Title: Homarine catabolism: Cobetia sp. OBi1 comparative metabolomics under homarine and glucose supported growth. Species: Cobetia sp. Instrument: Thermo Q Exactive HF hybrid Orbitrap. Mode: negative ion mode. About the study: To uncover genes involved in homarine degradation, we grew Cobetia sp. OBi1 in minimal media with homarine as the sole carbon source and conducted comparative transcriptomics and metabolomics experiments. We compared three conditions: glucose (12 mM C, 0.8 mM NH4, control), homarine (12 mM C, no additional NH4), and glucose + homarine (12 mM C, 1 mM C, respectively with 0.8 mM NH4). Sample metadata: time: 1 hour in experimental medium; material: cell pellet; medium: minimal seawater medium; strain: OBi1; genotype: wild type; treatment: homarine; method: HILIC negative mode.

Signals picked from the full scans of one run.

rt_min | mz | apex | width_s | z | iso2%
15.02 | 94.004 | 5.4e4 | 14 | - | -
15.02 | 174.067 | 5.1e4 | 13 | - | -
15.02 | 283.629 | 4.3e4 | 25 | - | -
15.02 | 227.459 | 3.9e4 | 69 | - | -
15.02 | 142.040 | 3.6e4 | 50 | - | -
15.02 | 96.019 | 3.6e4 | 39 | - | -
15.02 | 158.072 | 3.6e4 | 21 | - | -
15.02 | 129.038 | 2.8e4 | 36 | - | -
15.03 | 197.808 | 1.5e5 | 13 | - | -
15.03 | 171.019 | 3.3e4 | 21 | - | -
15.05 | 80.916 | 2.0e5 | 14 | - | -
15.05 | 267.073 | 1.8e5 | 8 | - | -
15.05 | 61.115 | 1.7e5 | 22 | - | -
15.05 | 78.918 | 1.5e5 | 22 | - | -
15.05 | 146.045 | 3.6e4 | 16 | - | -
15.05 | 120.031 | 3.2e4 | 18 | - | -
15.05 | 140.918 | 3.2e4 | 18 | - | -
15.05 | 61.005 | 3.0e4 | 18 | - | -
15.07 | 136.891 | 2.1e5 | 8 | - | -
15.07 | 76.987 | 1.6e5 | 6 | - | -
15.07 | 76.003 | 1.5e5 | 12 | - | -
15.07 | 96.056 | 9.0e4 | 38 | - | -
15.07 | 169.834 | 7.6e4 | 6 | - | -
15.07 | 68.024 | 7.6e4 | 17 | - | -
15.07 | 100.003 | 7.4e4 | 65 | - | -
15.07 | 135.894 | 6.5e4 | 16 | - | -
15.07 | 215.010 | 6.3e4 | 28 | - | -
15.07 | 208.934 | 6.2e4 | 25 | - | -
15.07 | 212.874 | 5.7e4 | 13 | - | -
15.07 | 211.280 | 5.2e4 | 17 | - | -
15.07 | 211.074 | 4.9e4 | 10 | - | -
15.07 | 107.037 | 4.8e4 | 14 | - | -
15.07 | 174.078 | 4.5e4 | 20 | - | -
15.07 | 142.916 | 4.4e4 | 14 | - | -
15.07 | 365.040 | 4.3e4 | 9 | - | -
15.07 | 176.083 | 4.1e4 | 15 | - | -
15.07 | 123.030 | 3.6e4 | 18 | - | -
15.07 | 167.836 | 3.5e4 | 17 | - | -
15.07 | 80.024 | 3.2e4 | 12 | - | -
15.07 | 119.035 | 3.0e4 | 14 | - | -
15.07 | 95.060 | 3.0e4 | 36 | - | -
15.07 | 63.961 | 2.9e4 | 12 | - | -
15.09 | 69.008 | 1.0e5 | 16 | - | -
15.09 | 170.028 | 2.8e4 | 15 | - | -
15.11 | 66.009 | 2.5e5 | 8 | - | -
15.11 | 90.009 | 2.2e5 | 11 | - | -
15.11 | 100.039 | 7.0e4 | 78 | - | -
15.11 | 133.040 | 6.9e4 | 24 | - | -
15.11 | 157.011 | 6.7e4 | 52 | - | -
15.11 | 89.013 | 6.7e4 | 20 | - | -
15.11 | 119.061 | 6.5e4 | 5 | - | -
15.11 | 143.035 | 3.5e4 | 21 | - | -
15.11 | 211.063 | 3.2e4 | 9 | - | -
15.11 | 230.105 | 2.9e4 | 10 | - | -
15.11 | 196.063 | 2.8e4 | 8 | - | -
15.11 | 147.056 | 2.6e4 | 7 | - | -
15.13 | 112.998 | 2.7e5 | 141 | - | -
15.13 | 61.027 | 3.7e4 | 5 | - | -
15.13 | 78.972 | 3.2e4 | 33 | - | -
15.13 | 310.903 | 3.1e4 | 36 | - | -
15.13 | 178.934 | 2.9e4 | 16 | - | -
15.14 | 174.947 | 3.8e4 | 149 | - | -
15.14 | 123.008 | 3.0e4 | 34 | - | -
15.16 | 314.889 | 2.7e4 | 12 | - | -
15.18 | 141.030 | 3.7e4 | 24 | - | -
15.19 | 194.927 | 2.7e5 | 4 | - | -
15.21 | 136.891 | 1.2e5 | 5 | - | -
15.21 | 93.020 | 4.2e4 | 14 | - | -
15.21 | 122.071 | 3.6e4 | 23 | - | -
15.21 | 165.041 | 2.8e4 | 30 | - | -
15.23 | 274.881 | 3.3e4 | 36 | - | -
15.27 | 61.005 | 3.5e4 | 11 | - | -
15.27 | 102.019 | 3.1e4 | 26 | - | -
15.27 | 124.001 | 2.6e4 | 16 | - | -
15.28 | 220.936 | 3.3e4 | 22 | - | -
15.30 | 182.931 | 3.1e4 | 44 | - | -
15.30 | 158.943 | 2.9e4 | 42 | - | -
15.30 | 99.044 | 2.9e4 | 45 | - | -
15.32 | 195.906 | 1.5e5 | 119 | - | -
15.32 | 147.030 | 3.8e4 | 32 | - | -
15.32 | 237.089 | 2.6e4 | 17 | - | -
15.34 | 137.940 | 2.0e5 | 51 | - | -
15.34 | 114.933 | 1.2e5 | 111 | - | -
15.34 | 258.922 | 6.7e4 | 162 | - | -
15.34 | 61.017 | 4.5e4 | 6 | - | -
15.34 | 290.894 | 3.4e4 | 67 | - | -
15.35 | 122.035 | 2.4e5 | 4 | - | -
15.35 | 230.151 | 2.3e5 | 23 | 1 | -
15.35 | 156.056 | 3.9e4 | 18 | - | -
15.35 | 99.055 | 2.8e4 | 29 | - | -
15.35 | 115.050 | 2.6e4 | 24 | - | -
15.39 | 90.970 | 2.6e5 | 28 | - | -
15.41 | 117.928 | 2.5e5 | 117 | - | -
15.41 | 122.967 | 8.0e4 | 43 | - | -
15.41 | 325.185 | 2.8e4 | 21 | - | -
15.42 | 122.035 | 1.6e5 | 4 | - | -
15.42 | 196.903 | 4.6e4 | 24 | - | -
15.44 | 289.010 | 3.0e4 | 8 | - | -
15.44 | 252.133 | 2.6e4 | 12 | - | -
15.48 | 214.081 | 9.9e4 | 7 | - | -
15.48 | 153.030 | 2.9e4 | 30 | - | -
15.48 | 85.040 | 2.8e4 | 20 | - | -
15.48 | 80.024 | 2.8e4 | 8 | - | -
15.48 | 169.051 | 2.7e4 | 31 | - | -
15.48 | 149.054 | 2.6e4 | 15 | - | -
15.49 | 579.028 | 1.3e5 | 12 | 1 | -
15.49 | 227.058 | 2.8e4 | 39 | - | -
15.51 | 350.861 | 4.1e4 | 16 | - | -
15.51 | 61.005 | 3.2e4 | 8 | - | -
15.53 | 121.043 | 3.3e4 | 17 | - | -
15.53 | 523.169 | 3.3e4 | 12 | - | -
15.53 | 211.074 | 3.2e4 | 18 | - | -
15.53 | 239.105 | 2.8e4 | 21 | - | -
15.53 | 159.030 | 2.8e4 | 27 | - | -
15.53 | 158.035 | 2.7e4 | 32 | - | -
15.54 | 136.891 | 2.3e5 | 6 | - | -
15.54 | 122.035 | 2.2e5 | 20 | - | -
15.54 | 216.909 | 1.5e5 | 7 | - | -
15.54 | 99.925 | 1.2e5 | 114 | - | -
15.54 | 97.958 | 8.5e4 | 8 | - | -
15.54 | 135.894 | 7.2e4 | 11 | - | -
15.54 | 270.926 | 4.6e4 | 6 | - | -
15.54 | 132.867 | 4.5e4 | 10 | - | -
15.56 | 107.037 | 3.9e4 | 16 | - | -
15.60 | 169.098 | 2.8e4 | 101 | - | -
15.62 | 61.017 | 4.6e4 | 22 | - | -
15.63 | 200.058 | 2.7e4 | 6 | - | -
15.65 | 126.019 | 2.6e4 | 33 | - | -
15.67 | 267.073 | 1.4e5 | 7 | - | -
15.67 | 264.094 | 3.0e4 | 17 | - | -
15.67 | 146.045 | 2.7e4 | 5 | - | -
15.70 | 61.009 | 3.0e4 | 17 | - | -
15.72 | 118.926 | 6.0e4 | 97 | - | -
15.74 | 90.970 | 2.4e5 | 9 | - | -
15.74 | 298.914 | 6.5e4 | 94 | - | -
15.77 | 224.102 | 5.5e4 | 20 | - | -
15.79 | 107.037 | 3.4e4 | 10 | - | -
15.83 | 198.954 | 8.4e4 | 154 | - | -
15.83 | 61.027 | 3.8e4 | 8 | - | -
15.84 | 122.035 | 2.3e5 | 5 | - | -
15.86 | 197.958 | 2.6e4 | 17 | - | -
15.88 | 93.045 | 3.5e4 | 32 | - | -
15.88 | 178.903 | 3.2e4 | 74 | - | -
15.88 | 155.036 | 2.8e4 | 13 | - | -
15.93 | 216.909 | 1.3e5 | 7 | - | -
15.93 | 61.009 | 3.4e4 | 7 | - | -
15.93 | 243.100 | 2.7e4 | 15 | - | -
15.93 | 77.968 | 2.6e4 | 21 | - | -
15.95 | 328.926 | 2.8e4 | 29 | - | -
15.95 | 167.057 | 2.7e4 | 60 | - | -
15.97 | 80.916 | 2.2e5 | 8 | - | -
15.97 | 132.867 | 8.1e4 | 7 | - | -
15.97 | 135.894 | 7.9e4 | 5 | - | -
15.97 | 157.011 | 7.8e4 | 45 | - | -
15.97 | 97.958 | 7.5e4 | 7 | - | -
15.97 | 212.131 | 6.0e4 | 18 | - | -
15.97 | 146.045 | 3.6e4 | 9 | - | -
15.97 | 80.024 | 2.7e4 | 10 | - | -
15.98 | 122.035 | 2.8e5 | 7 | - | -
15.98 | 108.019 | 1.7e5 | 15 | - | -
15.98 | 93.020 | 9.2e4 | 15 | - | -
15.98 | 140.046 | 8.8e4 | 6 | - | -
15.98 | 68.024 | 8.1e4 | 18 | - | -
15.98 | 119.061 | 5.8e4 | 17 | - | -
15.98 | 95.060 | 4.0e4 | 17 | - | -
15.98 | 97.003 | 3.1e4 | 26 | - | -
15.98 | 176.057 | 3.0e4 | 26 | - | -
15.98 | 93.028 | 2.9e4 | 41 | - | -
15.98 | 111.030 | 2.8e4 | 13 | - | -
16.00 | 210.059 | 1.9e5 | 26 | 1 | -
16.00 | 227.457 | 4.7e4 | 28 | - | -
16.00 | 123.008 | 4.0e4 | 30 | - | -
16.00 | 237.090 | 2.6e4 | 17 | - | -
16.02 | 159.011 | 5.2e4 | 29 | - | -
16.02 | 61.027 | 4.3e4 | 27 | - | -
16.02 | 78.972 | 3.7e4 | 4 | - | -
16.02 | 114.055 | 3.6e4 | 16 | - | -
16.02 | 93.000 | 3.2e4 | 35 | - | -
16.02 | 165.041 | 3.1e4 | 33 | - | -
16.02 | 85.003 | 2.6e4 | 6 | - | -
16.03 | 146.097 | 2.8e4 | 41 | - | -
16.05 | 158.035 | 3.4e4 | 30 | - | -
16.05 | 149.035 | 3.1e4 | 9 | - | -
16.05 | 85.040 | 2.8e4 | 23 | - | -
16.05 | 134.972 | 2.6e4 | 41 | - | -
16.07 | 94.040 | 4.2e4 | 27 | - | -
16.07 | 61.010 | 3.4e4 | 8 | - | -
16.07 | 176.082 | 3.2e4 | 41 | - | -
16.07 | 143.035 | 3.0e4 | 29 | - | -
16.07 | 108.032 | 2.9e4 | 46 | - | -
16.07 | 84.044 | 2.8e4 | 31 | - | -
16.07 | 124.039 | 2.8e4 | 49 | - | -
16.07 | 76.990 | 2.6e4 | 63 | - | -
16.08 | 61.998 | 1.1e5 | 41 | - | -
16.08 | 89.013 | 7.8e4 | 29 | - | -
16.08 | 185.010 | 2.8e4 | 30 | - | -
16.08 | 126.019 | 2.7e4 | 23 | - | -
16.10 | 155.046 | 2.7e4 | 57 | - | -
16.12 | 209.009 | 1.3e5 | 12 | - | -
16.12 | 134.046 | 3.1e4 | 28 | - | -
16.14 | 76.987 | 2.1e5 | 5 | - | -
16.14 | 76.003 | 1.8e5 | 5 | - | -
16.14 | 69.008 | 1.4e5 | 12 | - | -
16.14 | 94.004 | 7.8e4 | 11 | - | -
16.14 | 117.045 | 4.8e4 | 32 | - | -
16.14 | 79.029 | 4.6e4 | 13 | - | -
16.14 | 119.035 | 4.0e4 | 30 | - | -
16.14 | 148.062 | 3.3e4 | 11 | - | -
16.14 | 200.057 | 2.9e4 | 25 | - | -
16.14 | 102.019 | 2.9e4 | 56 | - | -
16.14 | 211.074 | 2.6e4 | 24 | - | -
16.16 | 66.009 | 2.8e5 | 5 | - | -
16.16 | 65.997 | 1.6e5 | 16 | - | -
16.16 | 138.066 | 1.6e5 | 30 | - | -
16.16 | 93.008 | 1.5e5 | 27 | - | -
16.16 | 111.019 | 1.4e5 | 35 | - | -
16.16 | 84.019 | 1.0e5 | 17 | - | -
16.16 | 202.073 | 9.3e4 | 10 | - | -
16.16 | 178.062 | 5.4e4 | 4 | - | -
16.16 | 61.009 | 4.1e4 | 15 | - | -
16.17 | 212.020 | 4.3e4 | 9 | - | -
16.19 | 310.903 | 2.9e4 | 7 | - | -
16.21 | 336.899 | 8.5e4 | 53 | - | -
16.21 | 276.932 | 6.2e4 | 84 | - | -
16.21 | 61.017 | 5.5e4 | 22 | - | -
16.23 | 61.009 | 5.1e4 | 4 | - | -
16.25 | 117.091 | 3.2e4 | 13 | - | -
16.25 | 224.930 | 2.8e4 | 18 | - | -
16.26 | 118.040 | 2.3e5 | 60 | - | -
16.26 | 76.987 | 1.2e5 | 8 | - | -
16.26 | 255.100 | 3.0e4 | 17 | - | -
16.26 | 230.105 | 2.7e4 | 38 | - | -
16.28 | 294.904 | 2.7e4 | 24 | - | -
16.30 | 90.970 | 2.6e5 | 7 | - | -
16.30 | 123.030 | 3.2e4 | 5 | - | -
16.32 | 122.035 | 2.5e5 | 13 | - | -
16.32 | 178.934 | 3.7e4 | 42 | - | -
16.32 | 158.943 | 3.0e4 | 8 | - | -
16.33 | 398.873 | 2.6e4 | 16 | - | -
16.37 | 61.003 | 3.9e4 | 8 | - | -
16.39 | 90.970 | 2.6e5 | 10 | - | -
16.39 | 118.951 | 3.2e4 | 29 | - | -
16.39 | 148.062 | 2.7e4 | 17 | - | -
16.40 | 110.939 | 3.4e4 | 30 | - | -
16.42 | 212.016 | 3.9e4 | 16 | - | -
16.42 | 115.029 | 3.6e4 | 39 | - | -
16.42 | 158.035 | 3.3e4 | 13 | - | -
16.42 | 172.051 | 3.2e4 | 14 | - | -
16.44 | 98.955 | 2.0e5 | 5 | - | -
16.44 | 78.918 | 1.6e5 | 4 | - | -
16.44 | 132.867 | 1.2e5 | 6 | - | -
16.44 | 125.899 | 1.1e5 | 15 | - | -
16.44 | 169.833 | 1.1e5 | 5 | - | -
16.44 | 208.934 | 1.0e5 | 5 | - | -
16.44 | 167.836 | 9.9e4 | 5 | - | -
16.44 | 210.932 | 4.8e4 | 5 | - | -
16.46 | 80.916 | 2.0e5 | 5 | - | -
16.46 | 121.043 | 2.8e4 | 37 | - | -
16.60 | 122.035 | 2.4e5 | 8 | - | -
16.60 | 94.004 | 6.7e4 | 4 | - | -
16.60 | 155.036 | 3.9e4 | 29 | - | -
16.60 | 93.028 | 3.1e4 | 13 | - | -
16.60 | 211.074 | 2.9e4 | 6 | - | -
16.63 | 169.833 | 1.4e5 | 6 | - | -
16.63 | 216.909 | 1.0e5 | 4 | - | -
16.63 | 146.045 | 6.9e4 | 7 | - | -
16.63 | 97.958 | 4.5e4 | 8 | - | -
16.63 | 140.993 | 3.1e4 | 147 | - | -
16.65 | 98.955 | 2.5e5 | 6 | - | -
16.65 | 132.867 | 1.3e5 | 7 | - | -
16.65 | 208.934 | 1.0e5 | 6 | - | -
16.68 | 90.970 | 2.6e5 | 11 | - | -
16.68 | 93.019 | 1.1e5 | 5 | - | -
16.68 | 227.460 | 4.4e4 | 8 | - | -
16.68 | 115.050 | 3.0e4 | 12 | - | -
16.68 | 111.936 | 3.0e4 | 46 | - | -
16.70 | 122.035 | 2.5e5 | 6 | - | -
16.70 | 214.081 | 1.8e5 | 52 | - | -
16.70 | 157.011 | 8.5e4 | 35 | - | -
16.70 | 68.024 | 8.3e4 | 10 | - | -
16.70 | 212.133 | 6.0e4 | 24 | - | -
16.70 | 120.031 | 4.6e4 | 14 | - | -
16.70 | 128.009 | 4.2e4 | 23 | - | -
16.70 | 61.008 | 4.2e4 | 14 | - | -
16.70 | 235.122 | 4.0e4 | 138 | - | -
16.70 | 147.019 | 2.6e4 | 9 | - | -
16.72 | 210.059 | 2.0e5 | 34 | - | -
16.72 | 148.112 | 6.8e4 | 54 | - | -
16.72 | 283.639 | 6.3e4 | 103 | - | -
16.72 | 112.014 | 6.2e4 | 27 | - | -
16.72 | 171.019 | 4.2e4 | 13 | - | -
16.72 | 119.035 | 3.6e4 | 27 | - | -
16.74 | 211.280 | 4.7e4 | 46 | - | -
16.74 | 212.874 | 4.5e4 | 28 | - | -
16.74 | 176.046 | 3.6e4 | 18 | - | -
16.74 | 148.062 | 3.3e4 | 16 | - | -
16.74 | 158.035 | 2.9e4 | 17 | - | -
16.75 | 195.811 | 2.5e5 | 5 | - | -
16.75 | 78.918 | 1.6e5 | 8 | - | -
16.75 | 96.056 | 9.5e4 | 38 | - | -
16.75 | 172.062 | 9.4e4 | 19 | - | -
16.75 | 135.894 | 8.1e4 | 5 | - | -
16.75 | 212.018 | 6.2e4 | 50 | - | -
16.75 | 191.093 | 5.5e4 | 15 | - | -
16.75 | 149.054 | 4.0e4 | 40 | - | -
16.75 | 156.996 | 3.7e4 | 29 | - | -
16.75 | 241.085 | 3.7e4 | 25 | - | -
16.75 | 243.100 | 3.2e4 | 27 | - | -
16.75 | 211.074 | 2.9e4 | 13 | - | -
16.75 | 224.094 | 2.8e4 | 7 | - | -
16.75 | 300.980 | 2.8e4 | 23 | - | -
16.77 | 141.000 | 1.8e5 | 136 | - | -
16.77 | 107.037 | 5.1e4 | 23 | - | -
16.77 | 61.027 | 4.0e4 | 29 | - | -
16.77 | 211.063 | 3.7e4 | 8 | - | -
16.77 | 122.071 | 3.5e4 | 36 | - | -
16.77 | 115.029 | 3.5e4 | 17 | - | -
16.79 | 90.970 | 2.5e5 | 5 | - | -
16.79 | 118.008 | 3.2e4 | 36 | - | -
16.79 | 185.010 | 2.7e4 | 14 | - | -
16.79 | 153.066 | 2.7e4 | 9 | - | -
16.79 | 124.001 | 2.7e4 | 35 | - | -
16.80 | 121.051 | 2.7e5 | 68 | - | -
16.80 | 76.987 | 2.4e5 | 4 | - | -
16.80 | 110.043 | 8.2e4 | 23 | - | -
16.80 | 142.040 | 5.1e4 | 16 | - | -
16.80 | 79.029 | 4.9e4 | 9 | - | -
16.80 | 132.030 | 4.6e4 | 7 | - | -
16.80 | 97.003 | 3.9e4 | 17 | - | -
16.80 | 176.082 | 3.7e4 | 17 | - | -
16.80 | 137.054 | 3.7e4 | 29 | - | -
16.80 | 200.057 | 3.5e4 | 28 | - | -
16.80 | 266.149 | 3.2e4 | 21 | - | -
16.80 | 192.078 | 2.9e4 | 11 | - | -
16.80 | 83.032 | 2.8e4 | 7 | - | -
16.80 | 230.105 | 2.7e4 | 21 | - | -
16.80 | 168.077 | 2.7e4 | 21 | - | -
16.82 | 358.881 | 4.2e4 | 50 | - | -
16.82 | 117.020 | 4.2e4 | 14 | - | -
16.82 | 96.019 | 3.6e4 | 17 | - | -
16.82 | 314.888 | 3.5e4 | 13 | - | -
16.82 | 95.060 | 3.4e4 | 15 | - | -
16.82 | 190.062 | 2.8e4 | 26 | - | -
16.84 | 206.163 | 4.8e4 | 42 | - | -
16.85 | 199.062 | 3.5e4 | 15 | - | -
16.85 | 155.036 | 2.8e4 | 12 | - | -
16.85 | 147.056 | 2.7e4 | 12 | - | -
16.87 | 245.170 | 4.1e4 | 26 | - | -
16.87 | 177.041 | 3.2e4 | 57 | - | -
16.87 | 124.039 | 3.0e4 | 17 | - | -
16.87 | 310.902 | 2.9e4 | 35 | - | -
16.87 | 78.972 | 2.9e4 | 49 | - | -
16.89 | 73.016 | 2.9e4 | 15 | - | -
16.91 | 61.002 | 1.4e5 | 7 | - | -
16.91 | 61.009 | 3.8e4 | 27 | - | -
16.91 | 226.074 | 3.2e4 | 13 | - | -
16.91 | 196.976 | 3.1e4 | 6 | - | -
16.92 | 162.030 | 3.0e4 | 73 | - | -
16.94 | 98.966 | 2.4e5 | 4 | - | -
16.96 | 61.005 | 3.5e4 | 11 | - | -
16.96 | 135.035 | 2.8e4 | 26 | - | -
16.97 | 125.899 | 7.4e4 | 9 | - | -
16.99 | 98.966 | 2.4e5 | 5 | - | -
16.99 | 61.017 | 6.0e4 | 55 | - | -
17.01 | 227.456 | 4.1e4 | 42 | - | -
17.03 | 61.027 | 4.6e4 | 29 | - | -
17.03 | 143.915 | 2.6e4 | 28 | - | -
17.06 | 65.997 | 1.8e5 | 12 | - | -
17.06 | 80.011 | 1.3e5 | 366 | - | -
17.06 | 84.019 | 1.1e5 | 6 | - | -
17.06 | 140.046 | 1.1e5 | 16 | - | -
17.06 | 94.004 | 7.2e4 | 6 | - | -
17.06 | 160.062 | 7.1e4 | 12 | - | -
17.06 | 200.058 | 4.1e4 | 10 | - | -
17.06 | 85.040 | 3.7e4 | 80 | - | -
17.06 | 199.073 | 2.9e4 | 25 | - | -
17.06 | 188.093 | 2.6e4 | 28 | - | -
17.08 | 66.009 | 2.4e5 | 12 | - | -
17.08 | 76.003 | 1.2e5 | 6 | - | -
17.08 | 146.035 | 9.5e4 | 14 | - | -
17.08 | 104.024 | 8.5e4 | 5 | - | -
17.08 | 138.030 | 8.1e4 | 16 | - | -
17.08 | 146.055 | 5.0e4 | 15 | - | -
17.08 | 93.000 | 3.8e4 | 68 | - | -
17.08 | 96.044 | 3.6e4 | 30 | - | -
17.08 | 125.071 | 3.4e4 | 42 | - | -
17.08 | 168.041 | 3.3e4 | 19 | - | -
17.08 | 93.028 | 2.7e4 | 10 | - | -
17.09 | 147.056 | 3.3e4 | 47 | - | -
17.09 | 221.154 | 3.0e4 | 138 | - | -
17.13 | 212.131 | 4.7e4 | 10 | - | -
17.13 | 220.936 | 4.0e4 | 66 | - | -
17.15 | 158.943 | 4.5e4 | 29 | - | -
17.15 | 168.077 | 4.0e4 | 16 | - | -
17.15 | 172.970 | 3.6e4 | 20 | - | -
17.15 | 310.878 | 2.8e4 | 5 | - | -
17.15 | 215.094 | 2.8e4 | 7 | - | -
17.15 | 135.038 | 2.7e4 | 10 | - | -
17.15 | 174.962 | 2.6e4 | 32 | - | -
17.16 | 89.013 | 9.7e4 | 10 | - | -
